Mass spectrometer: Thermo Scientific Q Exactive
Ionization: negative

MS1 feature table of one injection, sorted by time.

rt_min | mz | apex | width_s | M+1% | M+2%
2.05 | 353.200 | 2.1e5 | 8 | 17 | -
2.05 | 246.075 | 1.5e5 | 6 | - | -
2.05 | 230.997 | 1.4e5 | 10 | - | -
2.06 | 339.184 | 3.5e5 | 8 | - | -
2.06 | 296.119 | 1.2e5 | 7 | 39 | -
2.06 | 230.013 | 8.0e5 | 9 | - | -
2.06 | 308.119 | 1.1e5 | 10 | - | -
2.07 | 300.637 | 2.2e5 | 6 | - | -
2.07 | 79.956 | 1.5e5 | 9 | - | -
2.07 | 451.149 | 1.4e5 | 7 | - | -
2.07 | 243.992 | 1.1e5 | 18 | - | -
2.08 | 361.166 | 1.5e5 | 9 | - | -
2.10 | 188.905 | 2.9e5 | 18 | - | -
2.10 | 434.237 | 1.5e5 | 6 | 29 | -
2.11 | 432.221 | 6.8e5 | 7 | 27 | -
2.11 | 293.630 | 5.8e5 | 5 | 37 | -
2.11 | 239.013 | 4.2e5 | 7 | - | -
2.11 | 259.969 | 2.1e5 | 8 | - | -
2.11 | 268.997 | 1.3e5 | 8 | - | -
2.11 | 285.614 | 7.9e5 | 5 | 31 | -
2.11 | 249.153 | 1.2e5 | 5 | - | -
2.11 | 305.179 | 1.2e5 | 8 | - | -
2.12 | 293.124 | 3.7e5 | 6 | - | -
2.12 | 247.082 | 2.3e5 | 6 | 24 | -
2.12 | 267.008 | 2.1e5 | 8 | - | -
2.12 | 284.606 | 1.6e5 | 5 | 30 | -
2.13 | 91.030 | 2.3e5 | 16 | - | -
2.13 | 107.044 | 1.4e5 | 1 | - | -
2.13 | 130.041 | 1.3e5 | 5 | - | -
2.13 | 287.619 | 1.3e5 | 5 | 34 | -
2.13 | 217.017 | 1.9e5 | 8 | - | -
2.14 | 203.002 | 3.2e5 | 7 | - | -
2.15 | 290.083 | 3.3e5 | 5 | 27 | -
2.15 | 309.624 | 1.2e5 | 5 | 43 | -
2.16 | 291.163 | 5.6e5 | 5 | 15 | -
2.16 | 356.190 | 1.5e5 | 5 | - | -
2.16 | 278.606 | 8.7e5 | 6 | 29 | -
2.16 | 280.622 | 3.9e5 | 5 | - | -
2.16 | 497.167 | 2.0e5 | 6 | - | -
2.16 | 280.612 | 1.7e5 | 5 | - | -
2.16 | 354.174 | 1.5e5 | 6 | - | -
2.16 | 239.129 | 1.5e5 | 7 | - | -
2.17 | 255.088 | 1.5e5 | 6 | 31 | -
2.17 | 304.106 | 1.1e5 | 4 | - | -
2.18 | 293.611 | 1.6e5 | 12 | 28 | -
2.19 | 300.619 | 4.1e5 | 10 | 36 | -
2.19 | 334.902 | 1.4e5 | 7 | - | -
2.20 | 179.038 | 6.5e5 | 25 | - | -
2.20 | 207.012 | 2.2e5 | 6 | - | -
2.20 | 249.077 | 1.8e5 | 5 | 33 | -
2.20 | 299.611 | 1.5e5 | 8 | 32 | -
2.20 | 241.072 | 4.0e5 | 5 | 27 | -
2.20 | 475.180 | 3.8e5 | 7 | 24 | -
2.21 | 307.195 | 2.5e5 | 7 | 17 | -
2.21 | 281.575 | 1.9e5 | 6 | 26 | -
2.22 | 324.114 | 1.2e5 | 7 | - | -
2.24 | 82.954 | 3.3e5 | 9 | - | -
2.24 | 311.106 | 1.3e5 | 8 | 38 | -
2.24 | 271.228 | 1.2e5 | 5 | - | -
2.25 | 473.164 | 8.7e5 | 6 | 24 | -
2.25 | 301.627 | 1.9e5 | 7 | - | -
2.25 | 327.420 | 1.6e5 | 4 | - | -
2.26 | 293.179 | 8.7e5 | 6 | 17 | 5
2.26 | 769.502 | 1.5e5 | 5 | 41 | -
2.26 | 137.024 | 5.5e5 | 7 | - | -
2.26 | 365.342 | 2.5e5 | 5 | 29 | -
2.26 | 308.635 | 1.8e5 | 9 | 36 | -
2.26 | 277.144 | 1.7e5 | 6 | - | -
2.26 | 315.132 | 1.5e5 | 4 | - | -
2.26 | 363.209 | 1.2e5 | 4 | - | -
2.27 | 295.103 | 3.4e5 | 7 | - | -
2.27 | 213.012 | 1.6e5 | 6 | - | -
2.27 | 231.549 | 1.2e5 | 6 | - | -
2.27 | 208.976 | 3.1e5 | 5 | - | -
2.28 | 360.200 | 4.7e5 | 5 | 33 | -
2.28 | 614.207 | 3.9e5 | 4 | 28 | -
2.28 | 105.046 | 3.4e5 | 59 | - | -
2.28 | 171.012 | 3.1e5 | 5 | - | -
2.28 | 107.036 | 2.1e5 | 2 | - | -
2.28 | 132.057 | 1.8e5 | 2 | - | -
2.28 | 527.268 | 1.6e5 | 8 | - | -
2.28 | 297.108 | 2.9e5 | 5 | 20 | -
2.28 | 169.087 | 2.8e5 | 9 | - | -
2.28 | 357.280 | 2.6e5 | 5 | - | -
2.28 | 93.034 | 1.8e5 | 11 | - | -
2.28 | 355.264 | 1.8e5 | 5 | 34 | -
2.28 | 84.951 | 1.6e5 | 7 | - | -
2.28 | 333.279 | 1.1e5 | 5 | - | -
2.29 | 276.127 | 1.3e5 | 4 | - | -
2.29 | 333.270 | 1.3e5 | 4 | - | -
2.29 | 276.095 | 1.2e5 | 4 | - | -
2.29 | 96.960 | 2.8e5 | 5 | - | -
2.29 | 111.009 | 2.0e5 | 56 | - | -
2.30 | 309.280 | 7.0e5 | 5 | 27 | -
2.30 | 316.632 | 1.7e5 | 7 | - | -
2.31 | 332.267 | 9.4e5 | 5 | - | -
2.31 | 296.606 | 8.3e5 | 6 | - | -
2.31 | 311.295 | 5.2e5 | 5 | 21 | -
2.31 | 275.594 | 4.0e5 | 5 | - | -
2.31 | 315.233 | 2.8e5 | 6 | 22 | -
